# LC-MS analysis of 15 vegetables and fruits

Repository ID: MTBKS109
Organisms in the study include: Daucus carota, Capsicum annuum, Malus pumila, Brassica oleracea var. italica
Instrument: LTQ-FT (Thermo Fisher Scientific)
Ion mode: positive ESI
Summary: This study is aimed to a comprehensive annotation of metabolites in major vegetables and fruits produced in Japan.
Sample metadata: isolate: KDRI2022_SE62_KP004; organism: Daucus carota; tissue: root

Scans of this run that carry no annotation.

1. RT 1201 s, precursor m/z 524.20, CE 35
(164.88, 15.4)
(166.02, 11.1)
(181.96, 100.0)
(182.99, 75.6)

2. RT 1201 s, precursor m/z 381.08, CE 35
(136.73, 7.9)
(186.12, 11.8)
(198.21, 5.1)
(200.95, 100.0)
(206.95, 4.4)
(218.99, 76.8)
(248.91, 9.1)
(251.19, 3.7)
(252.22, 3.7)
(254.91, 9.3)
(256.89, 8.8)
(261.00, 5.7)
(279.16, 9.0)
(281.18, 3.4)
(291.16, 5.0)
(303.27, 8.5)
(308.20, 13.2)
(308.91, 8.5)
(318.18, 4.6)
(319.22, 21.0)
(330.58, 3.1)
(335.20, 32.2)
(337.14, 6.7)
(339.74, 3.5)
(345.23, 6.6)
(351.15, 3.4)
(353.17, 4.1)
(363.04, 39.9)
(364.12, 4.3)
(368.45, 23.1)

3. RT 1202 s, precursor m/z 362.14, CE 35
(135.93, 6.9)
(164.97, 9.4)
(181.98, 100.0)
(215.09, 3.8)
(272.12, 17.2)
(281.10, 8.8)
(316.15, 21.8)
(327.03, 4.2)
(343.98, 5.9)
(344.94, 3.7)

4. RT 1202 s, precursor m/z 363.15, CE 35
(164.95, 11.3)
(181.93, 100.0)
(183.05, 5.3)
(344.96, 3.9)

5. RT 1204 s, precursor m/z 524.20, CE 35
(164.98, 6.7)
(165.93, 9.1)
(182.03, 100.0)
(183.03, 62.0)
(345.10, 5.1)
(507.52, 3.2)

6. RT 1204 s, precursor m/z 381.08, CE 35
(188.04, 3.5)
(200.96, 100.0)
(218.93, 87.3)
(236.04, 5.7)
(247.10, 7.3)
(260.92, 8.6)
(272.04, 5.3)
(284.36, 3.2)
(291.02, 27.9)
(308.22, 18.1)
(315.24, 6.8)
(316.09, 5.2)
(319.03, 5.8)
(321.01, 5.3)
(334.27, 4.4)
(335.18, 19.7)
(336.94, 3.5)
(339.46, 4.2)
(345.18, 3.2)
(361.10, 4.4)
(363.17, 47.8)
(371.70, 12.9)

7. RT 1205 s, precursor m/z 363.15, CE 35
(165.04, 10.5)
(181.92, 100.0)
(183.07, 3.3)
(201.02, 3.8)
(273.11, 3.1)
(345.02, 6.3)

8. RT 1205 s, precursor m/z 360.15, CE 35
(147.84, 3.2)
(165.00, 6.7)
(181.99, 100.0)
(200.07, 4.0)
(271.95, 10.6)
(296.70, 3.2)
(316.09, 22.4)
(320.85, 5.0)
(326.76, 5.3)
(344.18, 6.2)

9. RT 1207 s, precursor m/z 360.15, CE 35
(136.04, 3.1)
(164.94, 8.9)
(181.96, 100.0)
(272.10, 15.2)
(281.19, 3.4)
(315.05, 3.0)
(316.18, 18.0)
(320.91, 4.4)
(343.92, 4.2)
(344.93, 7.1)

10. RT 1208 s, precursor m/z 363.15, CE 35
(135.84, 3.8)
(165.03, 4.7)
(181.93, 100.0)
(183.06, 7.7)
(344.99, 4.4)

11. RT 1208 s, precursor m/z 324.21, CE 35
(212.11, 3.3)
(268.14, 100.0)

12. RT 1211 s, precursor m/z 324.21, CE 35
(211.98, 3.1)
(268.15, 100.0)

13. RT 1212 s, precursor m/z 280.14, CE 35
(262.07, 100.0)
(265.04, 8.7)

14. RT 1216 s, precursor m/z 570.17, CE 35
(178.96, 5.7)
(232.97, 3.3)
(308.03, 100.0)

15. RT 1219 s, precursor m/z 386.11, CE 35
(135.93, 5.6)
(164.94, 14.1)
(181.97, 100.0)

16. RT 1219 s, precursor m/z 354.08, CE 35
(132.86, 14.3)
(149.89, 100.0)

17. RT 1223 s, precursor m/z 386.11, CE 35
(135.95, 5.3)
(164.92, 14.6)
(181.94, 100.0)

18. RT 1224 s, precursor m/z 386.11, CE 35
(135.96, 5.4)
(136.96, 4.8)
(146.91, 3.0)
(164.96, 10.5)
(166.02, 12.1)
(181.98, 80.3)
(183.00, 100.0)

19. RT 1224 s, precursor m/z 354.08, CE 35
(132.95, 18.1)
(149.89, 100.0)
(313.24, 3.8)

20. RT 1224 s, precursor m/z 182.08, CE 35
(135.91, 26.8)
(164.89, 100.0)

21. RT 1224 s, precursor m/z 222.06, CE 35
(112.86, 7.9)
(168.93, 6.4)
(186.71, 100.0)
(203.85, 7.3)
(204.74, 14.7)

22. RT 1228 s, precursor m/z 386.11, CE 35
(135.99, 5.8)
(164.97, 13.6)
(181.95, 100.0)

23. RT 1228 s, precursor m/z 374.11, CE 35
(122.96, 3.8)
(164.93, 9.3)
(182.07, 100.0)
(276.31, 4.3)
(356.25, 4.3)

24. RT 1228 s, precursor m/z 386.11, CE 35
(135.87, 4.7)
(136.89, 9.1)
(164.97, 7.4)
(166.04, 13.8)
(181.98, 79.2)
(182.96, 100.0)

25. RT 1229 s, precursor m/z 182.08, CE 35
(135.90, 24.5)
(164.89, 100.0)

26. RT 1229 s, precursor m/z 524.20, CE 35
(165.01, 15.0)
(181.98, 100.0)

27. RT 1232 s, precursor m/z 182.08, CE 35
(135.92, 25.0)
(164.92, 100.0)

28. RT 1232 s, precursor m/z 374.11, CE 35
(135.98, 7.6)
(165.02, 8.4)
(181.99, 100.0)

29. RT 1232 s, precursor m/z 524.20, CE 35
(164.95, 13.2)
(181.94, 100.0)

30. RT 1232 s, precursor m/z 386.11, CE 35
(135.95, 5.1)
(136.93, 3.2)
(164.92, 9.9)
(166.01, 15.6)
(181.99, 81.3)
(183.05, 100.0)
